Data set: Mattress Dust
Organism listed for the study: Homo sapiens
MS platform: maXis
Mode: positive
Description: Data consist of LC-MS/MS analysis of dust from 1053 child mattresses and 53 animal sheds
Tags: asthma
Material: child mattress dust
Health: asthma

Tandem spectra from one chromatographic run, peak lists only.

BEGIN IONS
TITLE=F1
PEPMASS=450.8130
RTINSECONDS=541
133.0807 10
369.2950 100
370.2976 19
371.3047 11
END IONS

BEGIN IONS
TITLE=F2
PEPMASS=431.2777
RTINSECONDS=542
311.2912 100
312.2953 22
428.7696 6
429.3153 12
429.3719 6
431.2780 24
END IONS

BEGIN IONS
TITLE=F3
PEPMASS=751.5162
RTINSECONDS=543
283.2606 2
751.5160 100
END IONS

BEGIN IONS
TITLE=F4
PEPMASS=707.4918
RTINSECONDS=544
133.0843 1
707.4913 100
END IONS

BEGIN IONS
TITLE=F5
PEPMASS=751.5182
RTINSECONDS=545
751.5183 100
END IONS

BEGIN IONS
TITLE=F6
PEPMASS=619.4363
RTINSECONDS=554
177.1093 3
619.4344 100
END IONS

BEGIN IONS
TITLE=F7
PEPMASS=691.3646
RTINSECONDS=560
691.3641 100
691.4603 31
END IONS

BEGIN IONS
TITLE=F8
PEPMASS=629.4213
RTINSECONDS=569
282.2471 4
629.4222 100
END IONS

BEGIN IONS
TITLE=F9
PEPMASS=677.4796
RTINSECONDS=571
283.2600 5
677.4811 100
END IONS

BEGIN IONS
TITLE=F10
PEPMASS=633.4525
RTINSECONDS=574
283.2588 2
633.4524 100
END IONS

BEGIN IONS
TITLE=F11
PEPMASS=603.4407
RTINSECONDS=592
603.4423 100
END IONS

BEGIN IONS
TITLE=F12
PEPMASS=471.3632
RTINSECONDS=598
471.3629 100
END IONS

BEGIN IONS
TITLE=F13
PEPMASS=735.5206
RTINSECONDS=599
735.5200 100
END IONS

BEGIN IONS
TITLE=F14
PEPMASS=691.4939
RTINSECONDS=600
311.2924 3
691.4948 100
END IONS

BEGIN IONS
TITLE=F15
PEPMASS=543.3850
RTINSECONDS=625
543.3848 100
END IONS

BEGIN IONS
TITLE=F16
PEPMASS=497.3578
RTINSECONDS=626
379.2570 14
380.2645 9
381.2727 100
382.2774 28
423.2844 24
424.2850 7
439.3217 8
497.3550 18
END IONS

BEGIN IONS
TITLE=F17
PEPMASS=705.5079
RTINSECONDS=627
133.0855 3
705.5095 100
END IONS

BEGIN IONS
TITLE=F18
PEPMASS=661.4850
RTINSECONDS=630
661.4846 100
END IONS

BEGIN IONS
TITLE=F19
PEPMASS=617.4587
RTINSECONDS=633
133.0867 3
617.4572 100
END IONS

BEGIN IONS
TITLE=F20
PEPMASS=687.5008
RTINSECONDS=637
687.5008 100
END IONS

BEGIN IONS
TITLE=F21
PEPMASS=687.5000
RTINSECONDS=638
687.5010 100
END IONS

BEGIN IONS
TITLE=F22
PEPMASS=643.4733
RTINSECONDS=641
640.5009 4
643.4739 100
END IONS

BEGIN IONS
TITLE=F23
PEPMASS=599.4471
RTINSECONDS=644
135.0409 4
599.4462 100
END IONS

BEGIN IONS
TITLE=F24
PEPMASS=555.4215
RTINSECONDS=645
555.4207 100
END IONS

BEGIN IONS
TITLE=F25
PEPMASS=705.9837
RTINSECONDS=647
133.0846 74
144.0779 100
166.0893 82
177.1096 85
188.0982 39
199.1309 38
210.1091 40
221.1372 67
377.2099 42
513.3791 37
END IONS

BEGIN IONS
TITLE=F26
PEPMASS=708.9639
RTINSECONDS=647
133.0863 5
144.0760 6
177.1131 6
188.0963 8
210.1107 6
289.1618 5
427.3116 5
708.9656 100
END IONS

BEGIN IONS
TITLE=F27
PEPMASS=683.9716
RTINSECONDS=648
133.0851 100
144.0753 84
155.0985 17
166.0887 84
177.1087 77
188.1008 56
210.1148 18
221.1358 22
309.1938 36
333.1845 23
377.2098 19
421.2289 25
465.2679 25
485.3429 23
END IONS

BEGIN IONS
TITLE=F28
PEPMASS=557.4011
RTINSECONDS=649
555.4207 87
557.4001 100
END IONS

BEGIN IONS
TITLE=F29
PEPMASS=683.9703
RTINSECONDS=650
133.0849 100
144.0750 83
166.0876 32
177.1108 49
188.1019 31
210.1126 21
221.1362 26
333.1816 27
375.1945 19
377.2142 21
421.2407 26
507.2740 16
567.2874 18
657.3635 21
END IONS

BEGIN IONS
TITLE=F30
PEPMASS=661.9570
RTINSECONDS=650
131.0754 14
133.0855 100
144.0757 56
166.0883 42
177.1105 54
178.1149 12
188.1010 32
210.1145 24
221.1372 30
265.1607 19
377.2109 41
421.2353 27
471.3228 14
659.4648 15
END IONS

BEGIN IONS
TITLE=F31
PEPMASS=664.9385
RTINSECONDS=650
133.0855 6
144.0767 4
166.0865 9
177.1101 6
178.1183 2
188.1000 4
210.1158 2
254.1381 2
287.1375 2
333.1833 3
377.2076 3
419.2094 2
657.3574 2
664.9359 100
END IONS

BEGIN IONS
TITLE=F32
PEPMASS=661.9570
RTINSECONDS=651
117.0893 21
133.0842 100
144.0758 53
166.0890 78
177.1104 63
188.0988 34
199.0871 17
221.1339 40
333.1818 18
377.2114 47
421.2436 30
463.2417 23
657.3576 26
659.4700 87
END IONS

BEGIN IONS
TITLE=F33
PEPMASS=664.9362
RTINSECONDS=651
133.0866 8
144.0745 5
166.0879 9
177.1111 7
188.1052 3
221.1344 3
377.2064 3
421.2314 3
471.3252 3
664.9340 100
END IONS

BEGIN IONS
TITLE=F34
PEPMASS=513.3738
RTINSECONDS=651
511.3923 54
513.3741 100
END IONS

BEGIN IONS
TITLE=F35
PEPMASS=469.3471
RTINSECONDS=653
467.3666 39
469.3464 100
END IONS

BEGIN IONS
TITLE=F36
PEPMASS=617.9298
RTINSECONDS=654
133.0850 100
144.0756 87
166.0877 65
177.1109 98
188.0994 38
221.1335 28
333.1839 45
377.2141 35
421.2379 39
469.3483 27
471.3194 32
551.3070 22
613.3353 28
615.4388 96
END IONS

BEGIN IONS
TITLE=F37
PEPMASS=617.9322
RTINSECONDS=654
133.0857 86
144.0760 78
146.0923 15
155.0976 17
166.0874 61
177.1107 100
188.1005 32
221.1367 31
232.1294 17
333.1872 29
377.2133 39
421.2430 23
499.3688 15
615.4367 52
END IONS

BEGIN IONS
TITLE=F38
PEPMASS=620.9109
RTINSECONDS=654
133.0847 6
144.0757 4
166.0876 4
177.1099 7
188.1002 3
221.1373 2
333.1848 2
377.2112 4
378.2201 2
421.2329 2
569.3152 2
613.3361 3
614.3375 2
620.9113 100
END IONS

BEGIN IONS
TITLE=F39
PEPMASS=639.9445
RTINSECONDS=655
133.0864 63
144.0750 38
166.0905 36
177.1103 100
221.1346 30
232.1260 18
377.2155 18
569.3133 20
END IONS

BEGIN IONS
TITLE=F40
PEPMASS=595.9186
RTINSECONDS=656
102.0690 34
133.0849 95
144.0758 50
166.0871 46
177.1106 100
188.0984 42
221.1341 34
333.1881 22
375.1975 18
377.2129 38
421.2423 42
455.3218 22
457.3066 20
569.3120 20
END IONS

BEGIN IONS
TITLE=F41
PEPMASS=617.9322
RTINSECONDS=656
133.0855 100
144.0755 55
166.0895 42
177.1104 90
178.1117 33
188.1013 26
210.1123 29
221.1369 47
333.1804 58
377.2149 31
421.2422 45
441.3248 22
613.3430 33
615.4452 58
END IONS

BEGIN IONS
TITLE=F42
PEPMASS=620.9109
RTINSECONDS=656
133.0851 11
144.0773 18
177.1101 5
333.1863 5
421.2450 6
620.9095 100
END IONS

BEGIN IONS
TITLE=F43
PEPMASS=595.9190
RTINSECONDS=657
124.0788 20
131.0699 13
133.0858 100
134.0885 15
144.0757 33
166.0870 44
177.1087 63
188.1025 24
221.1359 23
333.1814 23
347.1566 13
377.2125 45
419.2220 17
421.2393 14
END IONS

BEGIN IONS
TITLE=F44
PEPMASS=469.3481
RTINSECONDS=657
467.3660 11
469.3470 100
END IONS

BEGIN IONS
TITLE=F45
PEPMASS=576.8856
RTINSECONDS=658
133.0830 8
144.0769 9
166.0859 5
177.1088 10
188.1026 4
221.1357 6
333.1818 8
377.2092 6
378.2153 4
525.2740 3
576.8840 100
END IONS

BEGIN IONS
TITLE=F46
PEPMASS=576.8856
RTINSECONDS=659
133.0852 5
144.0772 6
166.0894 5
177.1087 10
188.1020 5
333.1862 3
377.2204 3
378.2209 3
413.2943 3
419.2274 3
421.2398 3
513.3849 4
569.3120 5
576.8854 100
END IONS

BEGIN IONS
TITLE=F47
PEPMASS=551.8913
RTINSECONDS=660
102.0696 29
131.0680 25
133.0869 97
144.0760 66
166.0890 37
177.1099 100
188.1013 25
221.1350 43
333.1876 36
377.2129 44
421.2374 21
457.3194 17
463.2498 19
525.2874 22
END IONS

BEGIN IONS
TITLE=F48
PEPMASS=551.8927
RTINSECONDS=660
102.0665 21
133.0851 100
144.0756 79
166.0873 61
177.1104 86
188.0975 19
221.1368 15
243.1217 20
333.1848 41
377.2118 42
419.2241 20
421.2401 27
481.2656 17
525.2896 18
END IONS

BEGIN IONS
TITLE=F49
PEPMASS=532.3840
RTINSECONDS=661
133.0851 74
144.0748 49
166.0851 60
177.1111 100
188.1036 26
221.1377 29
333.1857 42
377.2108 27
421.2375 27
422.2382 19
481.2690 22
482.2532 19
525.2863 41
526.2925 30
END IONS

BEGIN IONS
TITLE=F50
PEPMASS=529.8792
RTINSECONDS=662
133.0859 100
144.0759 62
166.0878 30
177.1102 86
221.1371 34
232.1277 18
333.1872 31
375.1968 20
377.2116 33
421.2374 38
463.2560 19
481.2569 23
513.3813 22
525.2858 54
END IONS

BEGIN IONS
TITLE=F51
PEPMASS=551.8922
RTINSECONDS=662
117.0904 20
133.0857 100
134.0879 14
144.0751 64
166.0858 14
177.1097 65
188.1026 27
221.1362 19
333.1902 26
377.2077 21
421.2357 21
481.2623 14
485.3393 18
525.2850 24
END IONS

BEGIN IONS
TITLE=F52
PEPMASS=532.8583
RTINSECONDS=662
133.0833 8
144.0751 8
166.0904 7
177.1105 8
188.1022 4
221.1347 3
333.1874 3
334.1907 2
377.2139 5
421.2448 4
479.2444 3
525.2839 3
526.2958 3
532.8585 100
END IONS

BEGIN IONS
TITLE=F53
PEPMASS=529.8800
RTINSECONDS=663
124.0814 24
133.0862 100
144.0769 67
166.0881 50
177.1104 69
188.1006 28
221.1339 31
289.1549 27
333.1880 27
375.1956 36
377.2100 48
421.2426 43
443.2911 18
525.2843 55
END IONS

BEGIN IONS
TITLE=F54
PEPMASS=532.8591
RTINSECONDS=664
133.0888 12
144.0742 6
166.0882 6
177.1104 14
333.1884 8
421.2409 6
525.2856 9
532.8571 100
END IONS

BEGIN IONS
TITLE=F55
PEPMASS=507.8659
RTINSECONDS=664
133.0855 100
134.0908 21
144.0759 88
166.0889 38
177.1104 93
188.1023 19
221.1384 40
333.1879 39
377.2095 41
421.2365 22
437.2359 35
463.2547 18
481.2566 51
485.3415 22
END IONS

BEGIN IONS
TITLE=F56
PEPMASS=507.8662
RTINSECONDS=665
102.0681 27
133.0863 100
144.0772 97
155.0987 33
166.0913 55
177.1098 82
188.1003 50
221.1358 32
289.1609 31
333.1833 45
377.2138 38
421.2389 29
469.3447 42
481.2624 44
END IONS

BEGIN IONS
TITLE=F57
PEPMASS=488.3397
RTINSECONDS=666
124.0786 62
133.0842 89
144.0750 58
177.1087 100
333.1866 50
481.2632 96
END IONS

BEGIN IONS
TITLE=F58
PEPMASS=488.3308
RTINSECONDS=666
133.0866 6
144.0774 4
177.1143 4
221.1360 3
481.2590 8
488.3289 100
END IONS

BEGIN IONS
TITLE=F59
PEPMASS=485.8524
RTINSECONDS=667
133.0852 81
166.0885 57
177.1102 88
178.1175 50
199.0948 50
333.1859 92
377.2132 85
437.2320 83
443.2930 48
481.2572 100
482.2550 82
END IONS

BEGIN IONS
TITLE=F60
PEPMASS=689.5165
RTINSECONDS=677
689.5160 100
END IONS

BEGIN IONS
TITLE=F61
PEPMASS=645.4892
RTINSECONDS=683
645.4902 100
END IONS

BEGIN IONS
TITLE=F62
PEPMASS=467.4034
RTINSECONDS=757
128.0714 10
130.1227 4
156.1005 36
368.3476 14
467.4043 100
END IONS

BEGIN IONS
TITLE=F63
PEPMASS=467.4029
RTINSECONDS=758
112.1109 3
128.0699 9
130.1253 5
156.1001 22
157.1005 6
368.3519 9
467.4039 100
END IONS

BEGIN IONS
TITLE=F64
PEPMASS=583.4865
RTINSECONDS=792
581.4758 4
583.4872 100
END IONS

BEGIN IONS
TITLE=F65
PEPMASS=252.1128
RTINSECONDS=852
117.0694 9
132.0797 9
133.0901 8
134.0956 24
145.0860 8
146.0941 17
148.1140 8
158.0947 14
159.1028 8
160.1115 13
161.1148 7
176.1417 100
177.1445 9
252.1117 79
END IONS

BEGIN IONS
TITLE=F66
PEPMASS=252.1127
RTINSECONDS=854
119.0850 8
133.0876 13
134.0960 34
144.0795 8
145.0863 10
146.0956 12
158.0960 8
159.1043 12
160.1092 24
161.1153 8
176.1419 100
177.1449 11
194.0713 8
252.1129 81
END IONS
